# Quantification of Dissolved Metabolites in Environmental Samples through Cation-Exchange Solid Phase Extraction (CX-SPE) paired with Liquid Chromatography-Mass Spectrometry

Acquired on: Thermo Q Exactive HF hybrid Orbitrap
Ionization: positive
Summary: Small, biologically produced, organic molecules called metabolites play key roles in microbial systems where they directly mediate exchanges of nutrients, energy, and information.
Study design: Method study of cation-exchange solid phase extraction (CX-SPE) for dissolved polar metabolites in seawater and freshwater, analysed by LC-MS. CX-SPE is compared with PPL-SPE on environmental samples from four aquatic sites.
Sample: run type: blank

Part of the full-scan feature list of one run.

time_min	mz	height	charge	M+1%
14.61	459.056	2.3e4	-	-
14.61	344.932	2.2e4	-	-
14.61	180.982	1.9e4	-	-
14.61	460.049	1.6e4	-	-
14.62	105.045	7.3e4	-	-
14.62	582.918	3.3e4	-	-
14.62	368.910	1.7e4	-	-
14.65	604.900	2.1e4	-	-
14.65	396.916	1.7e4	-	-
14.67	358.942	7.6e4	-	-
14.67	380.924	6.9e4	-	-
14.67	388.896	5.7e4	-	-
14.67	500.873	1.7e4	-	-
14.69	274.910	3.0e4	-	-
14.69	486.864	1.7e4	-	-
14.69	220.926	1.7e4	-	-
14.71	234.918	7.6e4	-	-
14.71	346.055	3.8e4	-	-
14.71	164.930	2.5e4	-	-
14.71	302.905	1.8e4	-	-
14.72	168.946	7.7e4	-	-
14.74	134.967	9.5e4	-	-
14.74	196.941	7.1e4	-	-
14.74	276.962	2.1e4	-	-
14.74	368.037	1.7e4	-	-
14.75	262.913	3.4e4	-	-
14.75	268.926	2.9e4	-	-
14.75	290.908	2.1e4	-	-
14.75	400.888	2.1e4	-	-
14.75	310.877	2.1e4	-	-
14.75	172.923	2.0e4	-	-
14.77	376.008	2.9e4	-	-
14.79	172.976	2.2e4	-	-
14.80	298.880	5.2e4	-	-
14.80	232.998	2.1e4	-	-
14.80	338.872	2.0e4	-	-
14.80	420.878	1.7e4	-	-
14.80	388.875	1.6e4	-	-
14.82	276.898	9.6e4	-	-
14.82	270.885	4.8e4	-	-
14.82	396.847	3.3e4	-	-
14.82	466.004	2.2e4	-	-
14.82	254.916	2.0e4	-	-
14.82	205.947	2.0e4	-	-
14.82	144.113	1.5e4	-	-
14.84	204.913	1.5e5	-	-
14.84	306.852	8.6e4	-	-
14.84	118.117	2.8e4	-	-
14.84	220.887	2.2e4	-	-
14.85	180.895	6.8e4	-	-
14.85	166.916	3.3e4	-	-
14.85	346.844	2.2e4	-	-
14.85	167.997	2.1e4	-	-
14.85	418.829	1.8e4	-	-
14.85	495.958	1.8e4	-	-
14.87	140.986	1.2e5	-	-
14.87	207.109	8.6e4	-	-
14.87	382.909	3.0e4	-	-
14.87	300.844	2.8e4	-	-
14.87	262.960	1.8e4	-	-
14.87	286.866	1.7e4	-	-
14.87	420.793	1.6e4	-	-
14.87	384.221	1.6e4	-	-
14.89	473.976	9.6e4	-	-
14.89	404.819	8.7e4	-	-
14.89	524.769	4.4e4	-	-
14.89	426.801	2.3e4	-	-
14.89	475.972	1.7e4	-	-
14.90	264.884	6.8e4	-	-
14.90	593.925	4.8e4	-	-
14.90	120.056	3.2e4	-	-
14.90	424.848	3.1e4	-	-
14.90	223.977	2.3e4	-	-
14.90	518.761	2.3e4	-	-
14.90	713.874	2.0e4	-	-
14.90	451.994	1.9e4	-	-
14.90	144.081	1.9e4	-	-
14.90	399.347	1.7e4	-	-
14.90	455.860	1.7e4	-	-
14.92	112.062	5.7e4	-	-
14.92	96.056	5.4e4	-	-
14.92	292.015	2.0e4	-	-
14.92	97.051	2.0e4	-	-
14.92	133.064	1.9e4	-	-
14.92	70.041	1.8e4	-	-
14.92	84.081	1.7e4	-	-
14.92	106.066	1.6e4	-	-
14.92	228.123	1.5e4	-	-
14.92	79.042	1.5e4	-	-
14.92	120.081	1.5e4	-	-
14.94	70.066	6.6e4	-	-
14.94	296.046	2.2e4	-	-
14.95	184.949	9.8e4	-	-
14.95	607.870	5.3e4	-	-
14.95	304.899	4.5e4	-	-
14.95	189.020	3.0e4	-	-
14.95	313.144	2.6e4	-	-
14.95	548.015	2.5e4	-	-
14.95	209.013	2.0e4	-	-
14.95	260.001	1.7e4	-	-
